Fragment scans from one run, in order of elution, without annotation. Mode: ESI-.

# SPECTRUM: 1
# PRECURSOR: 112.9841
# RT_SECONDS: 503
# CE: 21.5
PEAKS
68.9942 100
112.9841 10
END

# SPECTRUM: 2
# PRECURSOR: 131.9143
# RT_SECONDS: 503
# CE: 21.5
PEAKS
99.9242 9
100.9319 4
115.9193 100
END

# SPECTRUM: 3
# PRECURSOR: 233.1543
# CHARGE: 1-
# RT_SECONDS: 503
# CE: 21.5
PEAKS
74.1088 1
83.0488 2
128.0135 1
152.8584 1
233.1542 100
END

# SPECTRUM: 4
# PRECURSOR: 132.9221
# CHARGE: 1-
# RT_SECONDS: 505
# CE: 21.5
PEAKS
70.9307 3
100.9321 5
115.9193 100
116.9194 5
132.9220 21
END

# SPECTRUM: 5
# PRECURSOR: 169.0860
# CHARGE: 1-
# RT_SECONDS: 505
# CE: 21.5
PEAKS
121.9350 6
125.0958 100
141.0779 8
169.0856 40
END

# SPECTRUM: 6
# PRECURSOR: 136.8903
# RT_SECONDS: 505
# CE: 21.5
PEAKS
93.0331 16
93.0443 5
136.8904 100
END

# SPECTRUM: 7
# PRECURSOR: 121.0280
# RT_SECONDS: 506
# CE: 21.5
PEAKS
91.9651 3
94.0283 3
121.0281 100
END

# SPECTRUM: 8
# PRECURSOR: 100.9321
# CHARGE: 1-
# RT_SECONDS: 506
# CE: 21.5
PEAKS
71.2259 2
71.2301 2
100.9321 100
END

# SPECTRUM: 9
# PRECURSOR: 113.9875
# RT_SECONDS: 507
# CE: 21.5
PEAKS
68.9942 100
69.9975 98
70.9473 17
97.9298 13
113.9875 19
END

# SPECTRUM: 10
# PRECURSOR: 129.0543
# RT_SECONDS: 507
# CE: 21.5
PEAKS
69.0453 15
69.0494 100
85.0279 8
99.9241 6
END

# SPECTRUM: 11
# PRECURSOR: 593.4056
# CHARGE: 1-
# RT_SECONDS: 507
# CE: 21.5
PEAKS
101.8689 91
109.1163 96
133.0658 94
186.9521 83
314.7459 100
319.0416 94
END

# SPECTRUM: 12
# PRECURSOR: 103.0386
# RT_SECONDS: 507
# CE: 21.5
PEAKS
57.0329 100
100.9244 52
103.0386 58
END

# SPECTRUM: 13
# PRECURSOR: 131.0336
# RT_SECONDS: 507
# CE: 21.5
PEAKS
65.8829 11
87.0434 31
99.9244 52
113.9248 100
131.0331 19
END

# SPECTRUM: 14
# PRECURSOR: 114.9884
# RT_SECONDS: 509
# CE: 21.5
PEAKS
68.9941 29
71.0920 16
87.0456 3
97.9297 14
98.0224 3
99.9243 100
99.9575 3
114.9882 4
END

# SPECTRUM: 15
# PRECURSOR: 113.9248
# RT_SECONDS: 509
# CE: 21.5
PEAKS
68.9942 78
69.9975 71
88.9527 3
97.9298 11
113.9248 100
END

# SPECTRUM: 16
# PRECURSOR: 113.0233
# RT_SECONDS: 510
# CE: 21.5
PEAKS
68.9942 100
END

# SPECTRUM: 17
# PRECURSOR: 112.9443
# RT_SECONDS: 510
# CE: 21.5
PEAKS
68.9942 100
END

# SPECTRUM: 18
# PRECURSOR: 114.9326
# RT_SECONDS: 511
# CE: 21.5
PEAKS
68.9942 28
74.0123 3
97.9299 9
99.9242 72
114.9326 100
END

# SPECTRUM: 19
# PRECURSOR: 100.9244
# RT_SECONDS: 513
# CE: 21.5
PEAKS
52.0133 2
66.0883 2
83.9293 2
100.9245 100
END

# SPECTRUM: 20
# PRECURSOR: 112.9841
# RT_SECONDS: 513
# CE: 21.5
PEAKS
68.9942 100
112.9842 11
END

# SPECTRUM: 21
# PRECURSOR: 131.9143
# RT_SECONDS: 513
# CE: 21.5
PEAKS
99.9242 11
100.9319 5
115.9193 100
END

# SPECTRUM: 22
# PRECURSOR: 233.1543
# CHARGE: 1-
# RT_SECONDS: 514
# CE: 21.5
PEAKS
59.7950 1
63.7690 2
70.3385 10
70.3427 3
83.0485 2
97.2686 2
103.4803 1
174.7469 2
201.9404 2
233.1542 100
END

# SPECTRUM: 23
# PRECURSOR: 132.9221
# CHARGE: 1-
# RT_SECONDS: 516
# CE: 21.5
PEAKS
100.9319 7
115.9193 100
116.9193 4
132.9220 20
END

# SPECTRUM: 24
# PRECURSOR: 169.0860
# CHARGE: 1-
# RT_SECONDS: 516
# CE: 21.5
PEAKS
125.0958 100
129.0711 6
161.0604 6
169.0855 32
END

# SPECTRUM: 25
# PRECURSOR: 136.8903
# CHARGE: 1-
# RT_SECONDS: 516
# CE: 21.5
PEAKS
70.0595 48
93.0329 13
136.8904 100
END

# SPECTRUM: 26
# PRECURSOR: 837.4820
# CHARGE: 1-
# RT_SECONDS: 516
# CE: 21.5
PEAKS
81.9276 2
93.0561 6
94.0835 2
169.1310 3
366.0613 3
837.4833 100
END

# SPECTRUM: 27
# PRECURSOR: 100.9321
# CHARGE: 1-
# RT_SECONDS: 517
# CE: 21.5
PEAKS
82.8919 1
100.9321 100
END

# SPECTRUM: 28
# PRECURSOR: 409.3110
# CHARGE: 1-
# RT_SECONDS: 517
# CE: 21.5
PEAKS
97.0076 1
236.7707 1
292.1646 1
409.3108 100
END

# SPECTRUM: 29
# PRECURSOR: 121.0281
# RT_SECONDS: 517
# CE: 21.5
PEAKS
71.0608 16
75.0176 3
105.0636 2
121.0281 100
END

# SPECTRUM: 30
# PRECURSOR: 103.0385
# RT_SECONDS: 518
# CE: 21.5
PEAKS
57.0331 100
59.0488 21
100.9244 74
103.0383 39
END

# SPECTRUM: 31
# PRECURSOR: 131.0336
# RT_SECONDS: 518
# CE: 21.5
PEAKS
87.0436 55
99.9242 51
106.9487 12
113.9248 100
114.9761 12
END

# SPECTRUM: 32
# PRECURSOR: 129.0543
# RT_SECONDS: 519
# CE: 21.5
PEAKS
51.8627 33
55.6808 27
66.8118 28
71.2378 100
71.2419 83
85.0283 35
86.9626 29
90.3698 27
99.9238 47
113.2163 29
END

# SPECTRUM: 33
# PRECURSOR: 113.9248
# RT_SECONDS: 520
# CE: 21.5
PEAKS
68.9942 70
69.9975 57
97.9299 9
113.9248 100
END

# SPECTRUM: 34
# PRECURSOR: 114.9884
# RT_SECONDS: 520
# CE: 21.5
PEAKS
68.9942 24
95.0023 3
95.8539 3
97.9297 11
99.9242 100
END

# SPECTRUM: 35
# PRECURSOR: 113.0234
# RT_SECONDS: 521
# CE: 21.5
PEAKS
68.9942 100
END

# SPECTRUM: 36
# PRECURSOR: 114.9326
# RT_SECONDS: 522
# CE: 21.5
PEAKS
62.9252 2
68.9942 30
70.9738 11
91.8721 2
91.9799 2
97.9299 9
99.9242 61
114.9326 100
END

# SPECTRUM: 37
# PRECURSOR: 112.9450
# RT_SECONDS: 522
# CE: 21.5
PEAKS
68.9942 100
69.0493 4
END

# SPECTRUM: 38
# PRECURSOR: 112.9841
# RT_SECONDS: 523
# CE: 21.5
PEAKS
68.9942 100
112.9842 10
END

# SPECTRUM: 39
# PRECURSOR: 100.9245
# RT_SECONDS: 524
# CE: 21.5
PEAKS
71.2353 2
71.2403 6
71.2436 2
100.9245 100
END

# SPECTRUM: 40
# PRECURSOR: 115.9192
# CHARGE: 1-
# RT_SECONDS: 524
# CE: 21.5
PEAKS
99.9242 11
100.9245 1
115.9193 100
END

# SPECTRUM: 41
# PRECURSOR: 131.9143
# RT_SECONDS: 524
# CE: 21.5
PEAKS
74.9096 2
99.9241 10
100.9322 5
115.9193 100
END

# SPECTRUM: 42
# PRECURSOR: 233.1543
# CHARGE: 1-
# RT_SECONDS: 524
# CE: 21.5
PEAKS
74.1071 2
83.0481 2
223.8519 2
233.1543 100
END

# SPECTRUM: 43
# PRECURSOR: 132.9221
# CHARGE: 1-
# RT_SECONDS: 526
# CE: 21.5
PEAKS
100.9322 5
115.9193 100
116.9194 5
132.9221 20
END

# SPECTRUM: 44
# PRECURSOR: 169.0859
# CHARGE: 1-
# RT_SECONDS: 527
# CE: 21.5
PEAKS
71.0487 7
125.0957 100
169.0856 49
END

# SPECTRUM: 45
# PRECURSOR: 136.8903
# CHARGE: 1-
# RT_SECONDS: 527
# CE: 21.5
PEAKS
71.2361 8
71.2411 12
71.2444 8
93.0330 15
136.8903 100
END

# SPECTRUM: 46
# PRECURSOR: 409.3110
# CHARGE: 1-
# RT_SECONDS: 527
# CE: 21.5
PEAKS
409.1973 1
409.3108 100
409.4011 1
409.4242 1
END

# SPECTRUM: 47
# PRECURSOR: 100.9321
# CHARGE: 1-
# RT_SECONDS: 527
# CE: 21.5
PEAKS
71.1272 2
71.1313 1
100.9321 100
END

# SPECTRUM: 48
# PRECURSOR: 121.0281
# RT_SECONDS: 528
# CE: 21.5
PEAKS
51.2285 3
71.2353 2
71.2374 3
71.2407 9
71.2439 3
74.7180 3
76.4607 3
101.7889 2
102.5648 3
121.0280 100
END

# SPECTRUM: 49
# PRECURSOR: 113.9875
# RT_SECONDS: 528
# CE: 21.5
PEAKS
59.0484 3
63.8992 3
68.9942 91
69.9975 100
97.9299 15
113.9876 25
END

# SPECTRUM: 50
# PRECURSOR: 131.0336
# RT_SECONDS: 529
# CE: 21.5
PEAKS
70.0630 19
70.0672 87
85.0642 15
87.0434 27
99.9241 58
113.0226 9
113.9247 100
131.0332 11
END

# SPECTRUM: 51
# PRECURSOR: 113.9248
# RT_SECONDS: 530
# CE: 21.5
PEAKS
53.9016 2
68.9942 73
69.9976 50
97.9299 10
113.9248 100
END

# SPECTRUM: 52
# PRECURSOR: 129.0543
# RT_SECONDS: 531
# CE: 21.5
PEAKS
69.0315 100
69.0358 75
96.0979 6
99.9242 8
110.9208 6
129.0543 11
END

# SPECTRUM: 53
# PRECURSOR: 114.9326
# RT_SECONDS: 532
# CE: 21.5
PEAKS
68.9942 24
70.9698 12
70.9740 6
97.9298 7
99.9242 75
114.9327 100
END

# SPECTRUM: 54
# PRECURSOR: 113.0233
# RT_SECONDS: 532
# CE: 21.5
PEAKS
68.9942 100
END

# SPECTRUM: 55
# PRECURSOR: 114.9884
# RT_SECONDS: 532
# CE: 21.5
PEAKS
52.9927 3
68.9941 28
87.9639 3
97.9296 9
99.9242 100
104.8537 3
114.9885 4
END

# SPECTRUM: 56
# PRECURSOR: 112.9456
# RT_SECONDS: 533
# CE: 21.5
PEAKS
68.9942 100
69.6259 2
END

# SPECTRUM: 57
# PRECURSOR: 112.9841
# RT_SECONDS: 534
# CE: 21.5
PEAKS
68.9942 100
112.9841 10
END

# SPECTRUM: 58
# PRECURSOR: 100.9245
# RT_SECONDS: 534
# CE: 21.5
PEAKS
69.0340 55
87.0710 2
100.9245 100
END

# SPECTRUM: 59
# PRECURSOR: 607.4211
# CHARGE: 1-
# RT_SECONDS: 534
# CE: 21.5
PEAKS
50.2592 30
55.7645 31
60.5690 32
71.2357 49
71.2383 56
71.2421 100
77.2648 31
82.9815 31
210.1772 32
435.4519 33
END

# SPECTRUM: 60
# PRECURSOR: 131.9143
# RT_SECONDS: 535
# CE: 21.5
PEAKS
99.9242 11
100.9321 4
115.9193 100
END

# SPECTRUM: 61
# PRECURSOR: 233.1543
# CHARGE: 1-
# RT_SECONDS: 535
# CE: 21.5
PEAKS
68.0511 1
83.0487 2
107.0857 1
165.8235 1
233.1543 100
END

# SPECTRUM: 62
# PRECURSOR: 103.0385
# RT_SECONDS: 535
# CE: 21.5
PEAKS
57.0330 100
100.9242 66
103.0385 38
END

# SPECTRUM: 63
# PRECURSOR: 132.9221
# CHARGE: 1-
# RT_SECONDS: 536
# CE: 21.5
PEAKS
100.9319 5
115.9193 100
116.9194 4
132.9221 21
END

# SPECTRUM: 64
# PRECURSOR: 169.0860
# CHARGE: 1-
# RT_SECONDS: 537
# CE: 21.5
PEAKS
70.0572 37
70.0616 28
103.9106 6
125.0957 100
169.0855 31
END

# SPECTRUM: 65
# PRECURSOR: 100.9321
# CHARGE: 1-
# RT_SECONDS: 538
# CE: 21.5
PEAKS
71.1259 2
71.1303 1
100.9321 100
END

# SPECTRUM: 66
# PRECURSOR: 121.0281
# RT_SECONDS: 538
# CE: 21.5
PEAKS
50.9183 3
71.2370 5
71.2406 7
75.7037 2
121.0281 100
END

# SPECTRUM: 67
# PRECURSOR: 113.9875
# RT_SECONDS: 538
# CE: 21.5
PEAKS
59.9436 3
68.9942 100
69.9975 92
97.9300 18
98.8667 3
113.9874 24
END

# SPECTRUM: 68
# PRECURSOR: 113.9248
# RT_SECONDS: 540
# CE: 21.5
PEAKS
68.9942 71
69.9976 60
70.9501 12
97.9299 11
113.9248 100
END

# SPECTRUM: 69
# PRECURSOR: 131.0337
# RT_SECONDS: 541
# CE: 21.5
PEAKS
87.0436 30
94.9741 9
99.9241 50
101.8930 9
113.9249 100
131.0336 17
END

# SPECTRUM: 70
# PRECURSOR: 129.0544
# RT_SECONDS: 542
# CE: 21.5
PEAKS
69.0208 100
69.0251 32
85.0278 8
97.9301 5
99.9243 8
127.1526 4
129.0546 7
END

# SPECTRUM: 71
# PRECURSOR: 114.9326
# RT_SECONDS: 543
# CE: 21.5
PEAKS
59.0122 2
61.9312 2
68.9942 26
70.9693 13
70.9732 4
97.9297 9
99.9242 71
105.0317 2
114.9326 100
END

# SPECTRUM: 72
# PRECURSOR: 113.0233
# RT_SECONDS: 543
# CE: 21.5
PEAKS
68.9942 100
END

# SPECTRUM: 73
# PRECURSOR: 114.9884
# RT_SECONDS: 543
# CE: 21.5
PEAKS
68.0424 2
68.9942 28
97.9299 10
99.9242 100
114.9886 3
END

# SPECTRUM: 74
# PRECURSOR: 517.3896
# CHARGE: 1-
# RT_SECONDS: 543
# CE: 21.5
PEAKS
174.9208 2
185.1946 1
326.9417 2
390.8855 2
443.4281 2
460.9446 2
517.3893 100
END

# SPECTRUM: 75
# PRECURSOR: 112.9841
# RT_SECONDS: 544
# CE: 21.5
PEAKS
68.9942 100
112.9842 11
END

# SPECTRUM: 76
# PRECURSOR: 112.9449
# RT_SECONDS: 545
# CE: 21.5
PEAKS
68.9942 100
END

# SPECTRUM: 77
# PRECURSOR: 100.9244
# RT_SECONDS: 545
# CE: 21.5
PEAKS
83.9291 2
100.9245 100
END

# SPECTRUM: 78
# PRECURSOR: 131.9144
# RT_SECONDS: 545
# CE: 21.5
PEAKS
97.2678 4
99.9243 14
100.9319 6
115.9193 100
END

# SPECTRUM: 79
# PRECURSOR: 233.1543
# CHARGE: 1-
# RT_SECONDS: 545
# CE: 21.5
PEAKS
64.0968 1
83.0484 2
96.1015 1
153.1097 1
199.1935 1
233.1542 100
END

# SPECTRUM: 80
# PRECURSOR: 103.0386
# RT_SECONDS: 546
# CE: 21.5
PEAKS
57.0330 100
59.0486 32
64.9898 15
100.9244 45
103.0385 52
END

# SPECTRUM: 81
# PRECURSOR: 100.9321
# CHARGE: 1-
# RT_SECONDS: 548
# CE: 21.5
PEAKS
70.9270 2
70.9315 3
100.9321 100
END

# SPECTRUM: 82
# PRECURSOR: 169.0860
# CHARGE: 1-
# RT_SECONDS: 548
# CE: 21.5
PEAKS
89.0308 6
125.0957 100
131.9568 6
169.0861 47
END

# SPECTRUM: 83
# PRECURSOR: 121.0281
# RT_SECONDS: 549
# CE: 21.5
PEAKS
51.3857 2
60.6451 2
71.2366 6
71.2405 8
94.0284 3
100.5881 2
114.4615 3
121.0281 100
END

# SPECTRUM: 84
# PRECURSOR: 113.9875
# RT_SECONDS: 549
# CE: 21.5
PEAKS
68.9942 100
69.9975 77
97.9297 14
113.9874 16
END

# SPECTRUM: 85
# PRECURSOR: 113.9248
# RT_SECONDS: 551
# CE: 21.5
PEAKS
68.9942 69
69.9975 56
97.9297 12
113.9248 100
END

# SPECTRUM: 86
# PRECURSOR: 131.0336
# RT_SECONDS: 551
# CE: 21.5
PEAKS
85.0645 14
87.0435 31
99.9244 48
113.9248 100
131.0333 16
END

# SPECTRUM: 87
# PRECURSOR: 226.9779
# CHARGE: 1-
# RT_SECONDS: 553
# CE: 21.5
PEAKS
68.9941 7
70.9349 6
112.9841 100
END

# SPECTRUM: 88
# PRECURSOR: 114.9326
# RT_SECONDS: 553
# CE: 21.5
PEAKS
68.9941 25
97.0785 3
97.9298 9
99.9242 71
114.9327 100
END

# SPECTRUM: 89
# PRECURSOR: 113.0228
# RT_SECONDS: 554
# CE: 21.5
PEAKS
68.9942 100
END

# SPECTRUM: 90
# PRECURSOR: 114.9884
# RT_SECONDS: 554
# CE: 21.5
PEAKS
68.9942 27
78.9034 3
97.8540 3
97.9299 14
99.9242 100
END

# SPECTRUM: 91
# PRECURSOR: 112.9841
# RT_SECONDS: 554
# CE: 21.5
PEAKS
68.9942 100
112.9841 11
END

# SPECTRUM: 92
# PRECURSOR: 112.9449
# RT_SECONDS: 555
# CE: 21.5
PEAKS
68.9942 100
END

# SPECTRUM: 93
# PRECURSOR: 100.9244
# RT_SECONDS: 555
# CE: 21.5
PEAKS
56.0782 1
80.0817 1
100.9245 100
END

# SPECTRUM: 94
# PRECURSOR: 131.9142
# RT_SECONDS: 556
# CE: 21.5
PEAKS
99.9243 13
100.9320 6
115.9193 100
END

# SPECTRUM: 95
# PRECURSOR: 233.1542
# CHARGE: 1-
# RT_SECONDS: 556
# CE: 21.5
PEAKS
70.3368 3
70.3409 10
77.5257 1
83.0488 2
84.0717 1
84.2957 1
86.2432 1
151.6249 1
208.7114 1
233.1543 100
END

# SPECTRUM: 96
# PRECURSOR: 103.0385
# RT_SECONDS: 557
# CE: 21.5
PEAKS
57.0330 100
60.9283 10
92.0109 12
100.9245 32
103.0384 24
END

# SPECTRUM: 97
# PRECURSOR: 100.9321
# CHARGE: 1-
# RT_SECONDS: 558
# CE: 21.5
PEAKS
70.9274 2
70.9318 3
92.9224 1
100.9321 100
END

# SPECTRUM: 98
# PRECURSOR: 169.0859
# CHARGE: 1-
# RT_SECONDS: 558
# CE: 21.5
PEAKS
83.0489 8
125.0958 100
153.9262 6
169.0861 33
END

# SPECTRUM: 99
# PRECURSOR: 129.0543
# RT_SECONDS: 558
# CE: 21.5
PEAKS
52.9043 49
81.9171 60
85.0278 80
129.0537 100
END

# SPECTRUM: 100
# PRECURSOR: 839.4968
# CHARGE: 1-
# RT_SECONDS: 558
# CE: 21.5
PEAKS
225.0074 3
277.2170 5
279.2335 5
779.5034 12
839.4979 100
END

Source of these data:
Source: Solanum lycopersicum
Instrument: Thermo Q Exactive Plus Orbitrap
Preparation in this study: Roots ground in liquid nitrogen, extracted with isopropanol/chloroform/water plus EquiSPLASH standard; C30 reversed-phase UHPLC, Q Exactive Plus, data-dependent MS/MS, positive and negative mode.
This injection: treatment: hypoxia (48 h waterlogging); method: C30 reversed phase, negative mode; material: roots; extract: isopropanol/chloroform/methanol lipid extraction; strain: Moneymaker
Dataset: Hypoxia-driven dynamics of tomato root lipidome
